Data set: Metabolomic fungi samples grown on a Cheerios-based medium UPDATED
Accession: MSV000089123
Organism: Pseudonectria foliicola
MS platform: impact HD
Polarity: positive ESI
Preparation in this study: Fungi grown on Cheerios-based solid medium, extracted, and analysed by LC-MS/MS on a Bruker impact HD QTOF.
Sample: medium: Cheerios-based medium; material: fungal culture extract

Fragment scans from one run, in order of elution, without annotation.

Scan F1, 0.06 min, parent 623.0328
{"x": [623.0327,540.0065,477.9872,558.0154,475.9952,415.9736,455.9882,393.9644,413.9734,541.0125,289.9424,457.9787,290.9229,329.9539,269.9338,373.9587,478.9934,248.9819,559.0184,602.0236,291.9364,349.9640,316.9420,433.9807],
 "rel_int": [100,91,31,30,23,13,13,12,11,10,8,7,7,7,6,5,5,4,4,4,4,4,4,4]}

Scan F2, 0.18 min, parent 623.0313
{"x": [623.0306,540.0071,558.0174,477.9901,475.9895,455.9881,393.9689,415.9733,413.9758,269.9364,541.0135,331.9478,333.9461,457.9837,289.9408,351.9506,373.9672,287.9432,478.9902,291.9451,247.9279,495.9957,371.9639,559.0211],
 "rel_int": [100,88,29,24,19,14,13,13,11,10,9,8,8,7,7,6,5,4,4,4,4,4,4,4]}

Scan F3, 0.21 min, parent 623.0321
{"x": [623.0318,540.0058,477.9891,558.0087,413.9801,351.9581,541.0071,393.9722,455.9816,415.9756,475.9884,370.9477,331.9488,457.9888,414.9449,353.9543,411.9764,329.9505,269.9370,495.9977,478.9645,352.9448],
 "rel_int": [100,89,60,33,16,15,15,15,13,13,13,10,10,8,6,6,6,5,5,5,4,4]}

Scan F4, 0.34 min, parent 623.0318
{"x": [623.0314,540.0053,558.0151,477.9891,475.9896,331.9561,393.9728,291.9369,415.9738,478.9781,455.9925,373.9647,351.9624,290.9225,559.0206,457.9848,353.9618,541.0118,337.1113,395.9767,414.9652,415.9430,187.9649,413.9754,289.9366,127.9858,248.9828,210.9144],
 "rel_int": [100,82,38,37,17,15,15,9,9,9,8,8,7,7,6,6,5,5,5,5,5,5,5,4,4,4,4,4]}

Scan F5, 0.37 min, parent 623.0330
{"x": [623.0322,540.0062,477.9889,558.0188,455.9861,393.9688,415.9756,331.9479,541.0237,289.9433,457.9821,475.9920,247.9321,478.9874,353.9517,373.9708,413.9709,559.0147,311.9448,456.9966,291.9314,185.9529,476.9967,354.9353,241.9550,411.9781,329.9574,416.9440],
 "rel_int": [100,70,29,25,19,16,9,9,9,8,7,7,7,7,6,6,5,5,5,5,5,5,4,4,4,4,4,4]}

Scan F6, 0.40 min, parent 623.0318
{"x": [623.0325,540.0052,558.0174,477.9861,475.9991,415.9733,393.9704,455.9882,413.9726,289.9439,395.9784,416.9661,478.9859,269.9337,274.9330,373.9605,391.9738,494.0024,559.0191,457.9765,541.0036,336.9500,245.9322,351.9570,252.9309,268.9952,331.9539,287.9485],
 "rel_int": [100,85,45,37,18,17,15,14,11,8,8,8,7,7,7,6,6,6,5,5,5,5,4,4,4,4,4,4]}

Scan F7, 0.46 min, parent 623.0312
{"x": [623.0311,540.0027,477.9879,558.0122,393.9647,455.9849,541.0061,351.9537,475.9866,457.9850,413.9759,415.9715,331.9473,333.9463,493.9998,290.0014,309.1616,377.1828,349.9608,308.9928,329.9584,414.9851],
 "rel_int": [100,76,31,26,18,17,11,10,9,9,7,7,7,6,6,4,4,4,4,4,4,3]}

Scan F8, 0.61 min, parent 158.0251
{"x": [113.0278,158.0263,112.0194,140.0132,128.9486,115.0241,114.0301,83.0218,72.9852,86.0192,79.0198],
 "rel_int": [100,45,45,6,5,5,5,5,5,4,4]}

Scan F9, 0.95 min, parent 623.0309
{"x": [540.0074,623.0316,477.9909,558.0131,393.9711,415.9723,475.9983,455.9850,541.0113,457.9886,353.9617,289.9429,478.9898,331.9546,413.9828,274.9334,290.9165,391.9745,311.9438,351.9596,125.9899,204.9747],
 "rel_int": [100,89,32,21,16,16,14,11,9,8,6,6,6,6,5,5,5,5,5,5,4,4]}

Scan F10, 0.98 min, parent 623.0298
{"x": [623.0329,540.0059,477.9880,558.0160,393.9689,475.9945,415.9749,455.9834,413.9728,541.0062,289.9456,457.9823,331.9548,391.9781,478.9767,309.9508,352.9494,559.0253,290.9263,274.9297,269.9356,539.9496,602.0322,291.9346,333.9460,395.9607,353.9609,311.9424],
 "rel_int": [100,94,36,34,32,20,19,16,13,12,11,11,9,8,8,7,7,7,6,6,6,6,5,5,5,5,5,4]}

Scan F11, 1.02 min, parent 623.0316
{"x": [623.0295,540.0049,477.9877,558.0157,475.9922,455.9871,413.9733,331.9528,393.9677,415.9641,351.9625,289.9443,457.9826,125.9884,416.9585,291.9331,269.9373,292.9289,353.9575,267.9426,541.0093,329.9517],
 "rel_int": [100,97,40,39,21,18,18,17,14,11,10,10,9,7,7,7,7,6,6,5,5,4]}

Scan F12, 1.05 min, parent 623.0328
{"x": [623.0298,540.0035,477.9860,558.0157,393.9719,475.9896,415.9741,455.9859,351.9578,413.9723,289.9433,373.9712,395.9650,331.9504,541.0089,125.9914,557.9390,329.9568,354.9585,229.9211,478.9861,287.9549,332.9426,353.9568,602.0201,311.9519,352.9448,371.9707],
 "rel_int": [100,75,39,26,18,16,13,12,11,9,8,7,7,6,6,6,5,5,5,5,5,4,4,4,4,4,4,4]}

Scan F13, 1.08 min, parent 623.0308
{"x": [623.0342,540.0045,477.9900,558.0170,475.9957,455.9889,413.9785,393.9725,331.9519,415.9761,541.0045,291.9378,289.9408,353.9636,559.0206,476.9995,351.9596,416.9585,268.9259],
 "rel_int": [100,68,41,24,22,16,15,14,9,9,8,7,7,7,5,5,5,4,4]}

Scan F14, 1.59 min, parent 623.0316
{"x": [623.0323,540.0063,477.9888,393.9706,475.9897,558.0140,541.0075,455.9883,289.9428,478.9838,413.9757,331.9561,559.0135,415.9716,269.9390,477.0021,291.9393,391.9735,373.9526,411.9858,186.9611,351.9574,602.0240,353.9548,212.9146,333.9506,435.9760,265.9471],
 "rel_int": [100,85,32,21,21,21,15,14,7,7,7,6,6,6,6,6,5,5,5,4,4,4,4,4,4,4,4,4]}

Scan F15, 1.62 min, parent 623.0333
{"x": [623.0325,540.0059,477.9896,475.9943,558.0095,393.9672,541.0015,413.9710,455.9886,415.9727,353.9566,351.9622,331.9646,457.9790,125.9887,373.9619,395.9633,416.9603,248.9802,349.9673],
 "rel_int": [100,99,29,24,22,16,14,12,10,10,7,7,6,5,5,5,5,4,4,4]}

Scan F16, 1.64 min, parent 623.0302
{"x": [623.0334,540.0040,477.9893,558.0168,475.9930,455.9901,393.9698,351.9596,541.0118,415.9717,287.9440,413.9799,333.9496,373.9589,289.9434,331.9546,290.9271,309.1596,349.9642,416.9422,245.9369,411.9851,456.9866,478.9761],
 "rel_int": [100,85,48,38,24,22,17,12,11,9,9,7,6,5,5,5,4,4,4,4,4,4,4,4]}

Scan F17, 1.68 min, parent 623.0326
{"x": [623.0308,540.0034,475.9897,558.0139,477.9897,455.9906,393.9674,331.9516,415.9731,289.9460,413.9816,269.9367,291.9333,540.9968,476.9919,519.9971,267.9427,457.9777,411.9812],
 "rel_int": [100,90,30,29,23,15,14,11,10,9,8,8,8,8,5,5,4,4,4]}

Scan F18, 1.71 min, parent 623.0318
{"x": [623.0342,540.0060,477.9895,558.0133,475.9941,331.9500,393.9674,455.9854,415.9674,541.0076,351.9594,289.9386,413.9750,391.9732,125.9906,353.9573,333.9455,414.9822,204.9732,329.9514,290.9302,245.9379,478.9924,542.0173,248.9771],
 "rel_int": [100,96,44,25,20,19,17,17,16,10,9,9,9,8,7,7,7,6,6,5,5,5,5,4,4]}

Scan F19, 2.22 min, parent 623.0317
{"x": [623.0312,540.0046,477.9869,455.9873,558.0096,393.9734,475.9893,289.9422,413.9748,541.0045,415.9697,351.9609,331.9480,457.9854,395.9647,353.9562,311.9532,269.9357,602.0242,373.9629,247.9319,478.9722,559.0129,246.9165,352.9362,248.9743,274.9319],
 "rel_int": [100,82,34,24,22,20,14,11,10,9,8,8,6,5,5,5,4,4,4,4,4,4,4,3,3,3,3]}

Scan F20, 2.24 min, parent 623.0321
{"x": [623.0329,540.0023,558.0159,477.9912,455.9864,475.9962,393.9728,413.9771,289.9397,415.9776,541.0026,331.9478,351.9568,333.9536,478.9980,125.9897,185.9533,248.9781,352.9453,395.9706,559.0165,267.9409,268.9922],
 "rel_int": [100,88,31,30,20,20,14,12,12,11,10,7,6,6,6,6,5,5,4,4,4,4,4]}

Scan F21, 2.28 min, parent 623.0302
{"x": [623.0311,540.0015,477.9890,393.9716,558.0112,331.9541,475.9908,413.9758,351.9587,455.9815,329.9568,289.9425,415.9702,269.9331,391.9805,494.0071,186.9611,371.9668,287.9512,476.9944,288.9308,290.9251,373.9629,541.0139,125.9900,457.9798,478.9907,559.0112],
 "rel_int": [100,66,24,22,21,16,13,13,11,10,7,6,5,5,4,4,4,4,4,4,4,4,4,4,3,3,3,3]}

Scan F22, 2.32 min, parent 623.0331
{"x": [623.0320,540.0078,477.9869,558.0194,475.9923,540.9984,393.9731,455.9866,413.9772,479.0010,292.9210,331.9523,457.9774,456.9949,351.9544,373.9690,349.9648,329.9533,458.9906,495.9961,267.9443,247.9355,287.9394,477.0060,333.9511,415.9649,248.9796],
 "rel_int": [100,99,29,23,22,18,18,16,14,9,9,8,7,7,7,6,6,6,5,5,5,4,4,4,4,4,4]}

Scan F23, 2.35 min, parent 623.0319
{"x": [623.0328,540.0070,477.9884,475.9918,393.9690,558.0172,541.0082,455.9906,457.9900,415.9704,331.9531,351.9609,353.9658,413.9820,395.9589,602.0411,168.0015,333.9519,354.9399,289.9448,478.9680,291.9354,352.9456,373.9616,206.9690,248.9731,125.9900,476.9957],
 "rel_int": [100,87,29,22,17,17,13,12,9,8,8,7,6,6,5,5,5,5,5,5,5,4,4,4,4,4,4,4]}

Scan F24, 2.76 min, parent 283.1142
{"x": [108.0426,156.0095,92.0485,130.0152,110.0586,80.0473,93.0512,65.0370,219.0410,157.0115],
 "rel_int": [100,83,77,14,5,5,3,2,2,2]}

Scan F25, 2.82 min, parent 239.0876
{"x": [150.0901,137.0582,179.0686,121.0633,133.0636,151.0927,118.0637,135.0671,109.0639,123.0796,138.0633,91.0534,180.0735,184.0902,119.0744,152.0956,105.0673,161.0938],
 "rel_int": [100,28,17,13,12,12,10,7,7,5,4,3,3,3,3,2,2,2]}

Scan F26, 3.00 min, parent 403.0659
{"x": [357.0610,403.0653,269.0415,241.0517,314.0472,285.0401,341.0643,217.0491,299.0514,358.0663,315.0467,385.0565,271.0621,329.0675,337.0662,243.0647,361.0583,327.0454,325.0355,339.0501,215.0670,270.0515,258.0525,283.0580,201.0523,259.0674,164.1054,286.0402],
 "rel_int": [100,81,26,25,21,19,16,14,14,12,10,10,10,10,10,10,9,9,8,8,8,7,6,6,6,5,5,5]}

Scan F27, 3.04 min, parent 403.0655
{"x": [357.0613,269.0442,241.0462,271.0594,358.0630,329.0661,327.0491,270.0491,213.0557,299.0518,311.0547,217.0502,242.0504,315.0476,235.0959,229.0500,185.0592,283.0655,339.0502,243.0654,300.0623,215.0658,255.0670,229.0834,285.0389,330.0739,267.0608,272.0596],
 "rel_int": [100,56,31,24,23,21,17,16,13,12,11,11,6,6,5,5,5,5,5,5,4,4,4,4,4,4,4,3]}

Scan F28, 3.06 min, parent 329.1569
{"x": [217.0487,311.0904,312.0974,218.0513,283.0969,255.1024,138.0543,95.0472,310.1062,267.1013,329.1544,181.0802,299.0937,123.0392,227.0665,110.0595,139.0573,313.0875,282.0574,284.0994,285.0752,183.0605,252.0758,256.1093,265.0878,197.0806,123.0808,191.0689],
 "rel_int": [100,80,20,20,19,16,11,7,7,6,6,6,5,5,5,5,5,4,4,4,4,4,4,4,4,3,3,3]}

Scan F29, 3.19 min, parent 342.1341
{"x": [257.0433,217.0482,229.0493,285.0405,258.0428,97.0617,183.0440,233.0782,279.0984,209.0786,286.0405,93.0675,230.0522,201.0543,301.0701,109.0641,218.0529,149.0948,215.0620,283.0646,137.1000,163.0699,191.0785,150.0277,152.0693,299.0880,211.0963,342.1350],
 "rel_int": [100,38,34,29,16,15,9,9,9,8,8,8,7,7,6,6,6,6,6,6,6,6,5,5,5,5,5,5]}

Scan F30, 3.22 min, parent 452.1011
{"x": [250.0158,296.0217,151.0368,209.0430,251.0188,297.0250,304.0854,213.0215,255.0403,252.0119,211.0482,301.0721,437.0988,405.0757,270.0406,273.0485,298.0249,95.0228,361.0826,223.0049,267.1178,378.0860,209.0767],
 "rel_int": [100,72,31,15,13,12,8,7,6,6,5,5,4,4,4,4,3,3,3,2,2,2,2]}
